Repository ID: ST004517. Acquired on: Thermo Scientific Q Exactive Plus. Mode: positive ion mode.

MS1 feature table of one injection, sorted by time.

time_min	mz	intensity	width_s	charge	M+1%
0.79	482.1970	1.4e6	3	-	-
0.79	221.1128	1.3e6	3	-	-
0.79	198.0967	1.3e6	4	-	-
0.79	301.1501	1.2e6	6	-	-
0.79	308.1336	1.0e6	6	-	-
0.79	236.1127	8.7e5	5	-	-
0.79	180.0863	8.5e5	6	-	-
0.79	233.0054	7.9e5	3	-	-
0.81	205.1179	2.9e6	7	-	-
0.81	284.1348	2.6e6	2	-	-
0.81	202.0706	2.3e6	4	-	-
0.81	161.1282	2.3e6	4	-	-
0.81	269.1126	2.3e6	2	-	-
0.81	175.0711	2.2e6	3	-	-
0.81	234.0969	1.9e6	5	-	-
0.81	288.1073	1.7e6	4	-	-
0.81	292.1134	1.5e6	3	-	-
0.81	319.1242	1.4e6	3	-	-
0.81	457.1653	1.1e6	3	-	-
0.81	264.1074	1.0e6	5	-	-
0.81	190.1182	8.3e5	3	-	-
0.81	220.0814	8.2e5	7	-	-
0.81	490.1754	7.7e5	3	-	-
0.81	258.0970	7.5e5	4	-	-
0.82	144.0653	2.6e6	5	-	-
0.82	369.1497	2.4e6	4	-	-
0.82	232.0813	2.1e6	3	-	-
0.82	287.1233	1.8e6	2	-	-
0.82	263.0871	1.5e6	3	-	-
0.82	259.0923	1.5e6	4	-	-
0.82	377.1295	1.4e6	6	-	-
0.82	320.1084	1.4e6	4	-	-
0.82	302.0269	1.4e6	4	-	-
0.82	458.1498	1.2e6	4	-	-
0.82	349.1347	1.1e6	4	-	-
0.82	140.0704	1.1e6	5	-	-
0.82	293.0627	9.7e5	5	-	-
0.82	191.1022	9.6e5	5	-	-
0.82	255.1446	9.0e5	3	-	-
0.82	126.0547	8.8e5	4	-	-
